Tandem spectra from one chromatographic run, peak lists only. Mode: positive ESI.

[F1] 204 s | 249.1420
125.085 0.15
175.135 0.06
182.070 0.16
208.076 0.21
217.050 0.19
231.056 0.19
232.071 0.15
241.122 0.15
249.146 1.00

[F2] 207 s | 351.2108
107.051 0.21
139.050 0.17
163.003 0.18
167.065 0.19
200.077 0.15
235.092 0.25
259.196 0.15
293.183 0.21
295.180 0.17
315.195 0.15
333.163 0.18
349.165 0.16
349.196 0.24
351.214 1.00

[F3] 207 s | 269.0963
101.059 0.16
113.063 0.13
119.044 0.08
125.056 0.08
176.971 0.11
179.113 0.11
182.078 0.10
217.150 0.11
218.973 0.08
221.059 0.11
225.149 0.18
237.147 0.10
251.159 0.10
269.098 1.00

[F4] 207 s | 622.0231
233.073 0.39
265.149 0.24
307.201 0.20
349.997 0.22
352.939 0.22
355.052 0.21
355.089 0.26
407.755 0.19
412.146 0.19
434.105 0.27
469.067 0.21
478.264 0.21
603.327 0.20
622.030 1.00

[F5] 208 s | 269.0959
91.042 0.79
109.105 0.76
155.080 0.76
155.107 0.79
161.132 1.00
175.080 0.91
192.096 0.64
207.135 0.97
209.121 0.73
210.130 0.88
248.084 0.61
250.098 0.97
250.158 0.67
258.114 0.97

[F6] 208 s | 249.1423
91.058 0.79
97.978 0.79
107.049 0.91
129.032 0.38
159.086 0.68
179.031 0.71
186.153 0.74
209.028 1.00
233.110 0.85

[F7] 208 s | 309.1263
135.082 0.33
156.077 1.00
163.072 0.29
177.131 0.36
183.104 0.46
205.045 0.37
209.121 0.31
211.008 0.56
218.026 0.47
221.102 0.43
247.137 0.50
263.081 0.51
273.041 0.40
274.188 0.32

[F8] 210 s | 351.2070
135.077 0.48
150.959 0.48
181.016 0.42
183.101 0.46
199.118 0.67
200.991 0.42
207.061 0.65
223.178 0.60
233.147 0.48
268.177 0.62
333.174 0.63
335.140 0.44
349.165 0.42
349.201 1.00

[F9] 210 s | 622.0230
99.047 0.21
169.100 0.15
199.056 0.15
235.103 0.16
290.879 0.14
333.098 0.14
335.172 0.15
337.196 0.14
413.963 0.14
541.014 0.15
555.713 0.17
603.259 0.19
619.350 0.22
622.026 1.00

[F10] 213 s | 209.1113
107.051 0.10
107.088 0.20
109.061 0.22
109.109 0.17
133.102 0.51
137.096 0.29
150.103 0.17
167.099 0.11
175.093 0.19
180.103 0.11
191.142 0.12
193.143 0.13
201.078 0.17
209.115 1.00

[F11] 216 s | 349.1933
121.102 0.70
172.944 0.60
173.093 0.58
183.115 0.73
189.098 0.63
203.179 0.73
209.118 0.70
219.183 0.58
243.156 0.63
263.126 0.60
306.207 0.63
313.118 0.70
316.113 1.00
347.138 0.92

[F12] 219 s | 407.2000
107.082 0.20
109.090 0.20
152.037 0.17
199.146 0.17
217.079 0.17
251.123 0.31
253.102 0.23
293.136 0.27
370.251 0.17
371.221 0.20
389.208 0.17
391.256 0.19
405.221 0.19
407.200 1.00

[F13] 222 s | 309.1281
111.054 0.51
147.079 0.48
147.100 0.50
171.105 0.53
186.034 0.53
207.146 0.43
211.167 0.43
231.141 0.47
233.098 0.43
273.271 0.43
275.207 0.46
290.211 1.00
293.169 0.43
309.130 0.91

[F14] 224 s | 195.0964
111.079 0.12
137.052 0.11
137.096 0.15
151.044 0.09
176.977 0.12
177.091 0.12
191.126 0.14
195.097 1.00

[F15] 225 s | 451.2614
85.025 0.28
175.111 0.28
201.123 0.23
208.068 0.26
225.080 0.30
237.110 0.40
243.112 0.23
267.134 0.25
289.129 0.33
320.143 0.27
335.198 0.24
431.229 0.40
432.217 0.36
451.268 1.00

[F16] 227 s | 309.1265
121.067 1.00
165.120 0.59
169.082 0.68
183.136 0.71
201.850 0.73
215.013 0.61
223.065 0.56
225.110 0.71
237.082 0.83
291.202 0.83
293.173 0.63
296.082 0.59
307.147 0.88
307.180 0.71

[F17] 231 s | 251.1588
95.098 0.04
101.059 0.08
109.065 0.19
135.117 0.12
141.094 0.18
170.965 0.17
179.103 0.16
193.083 0.09
206.171 0.12
215.142 0.19
228.972 0.22
233.122 0.12
251.162 1.00

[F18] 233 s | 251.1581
139.029 0.88
151.010 0.56
159.031 0.53
159.083 1.00
167.022 0.68
169.126 0.88
171.129 0.53
208.131 0.71
233.144 0.85
235.060 0.53
249.239 0.32

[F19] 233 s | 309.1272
101.059 0.15
125.094 0.14
127.073 0.17
153.083 0.16
181.096 0.17
206.088 0.17
225.101 0.17
249.067 0.15
260.169 0.17
265.113 0.15
290.282 0.15
307.100 0.15
307.151 0.15
309.130 1.00

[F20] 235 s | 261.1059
97.069 0.06
127.114 0.06
171.097 0.05
196.055 0.08
201.169 0.06
207.029 0.10
214.112 0.04
225.143 0.04
227.126 0.06
233.058 0.03
243.097 0.05
247.025 0.07
261.108 1.00

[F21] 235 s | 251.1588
97.105 0.16
107.084 0.18
117.090 0.12
130.998 0.11
135.114 0.14
173.112 0.22
189.130 0.12
196.077 0.18
207.015 0.21
207.101 0.11
215.060 0.11
233.162 0.11
251.160 1.00

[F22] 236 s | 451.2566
107.086 0.50
125.105 0.66
156.078 0.64
201.126 0.57
227.177 0.59
231.120 0.48
261.066 0.54
295.161 0.59
313.217 0.59
393.189 0.79
433.230 0.75
435.272 0.57
445.712 0.71
449.247 1.00

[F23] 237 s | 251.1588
97.108 0.70
122.070 0.67
125.099 0.77
151.110 0.35
164.971 0.80
165.125 1.00
167.091 0.50
217.118 0.52
224.021 0.58
232.104 0.27
233.094 0.40
235.029 0.80

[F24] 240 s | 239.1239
104.876 0.14
104.976 0.12
105.033 0.68
133.103 0.07
153.092 0.12
155.090 0.11
157.120 0.11
162.853 0.15
163.076 1.00
164.077 0.33
165.089 0.08
180.130 0.08
195.091 0.09
221.189 0.08

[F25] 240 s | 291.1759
93.062 0.24
97.098 0.23
125.091 0.29
135.079 0.48
145.074 0.22
152.081 0.22
165.130 0.26
171.066 0.25
172.107 0.29
199.148 0.25
217.143 0.63
251.088 0.24
269.188 0.21
273.166 1.00

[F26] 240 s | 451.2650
109.067 0.19
125.094 0.25
166.058 0.20
223.124 0.38
225.086 0.20
261.110 0.33
292.174 0.19
331.108 0.18
335.182 0.26
431.256 0.18
432.271 0.28
433.253 0.20
449.698 0.20
451.261 1.00

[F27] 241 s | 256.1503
105.034 0.26
105.072 0.08
129.845 0.16
153.053 0.10
163.073 1.00
164.080 0.17
207.107 0.12
212.155 0.08
212.200 0.08
215.045 0.09
223.136 0.09
239.130 0.22
240.125 0.07
246.065 0.10

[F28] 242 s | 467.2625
153.021 0.24
189.045 0.33
245.141 0.25
251.127 0.38
252.108 0.25
255.156 0.28
261.107 0.39
276.153 0.25
309.138 0.28
310.147 0.29
406.344 0.25
465.248 0.29
465.292 0.38
467.268 1.00

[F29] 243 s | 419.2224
157.087 0.15
157.120 0.10
159.078 0.09
173.071 0.09
189.111 0.11
213.111 0.18
227.129 0.33
231.123 0.27
245.140 1.00
246.145 0.13
286.123 0.09
383.203 0.14
401.219 0.59
402.220 0.13

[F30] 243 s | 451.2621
155.069 0.78
173.078 0.40
209.079 0.59
217.106 0.50
245.140 0.40
326.058 0.32
335.185 0.58
355.183 0.31
414.219 0.33
433.206 1.00
433.249 0.46
434.208 0.52
435.211 0.46
449.253 0.46

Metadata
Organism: Homo sapiens
MS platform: maXis
Clinical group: healthy
Method: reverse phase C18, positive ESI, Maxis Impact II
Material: skin swab, lower back
Time: Week 3
Study: Lululemon clothes study
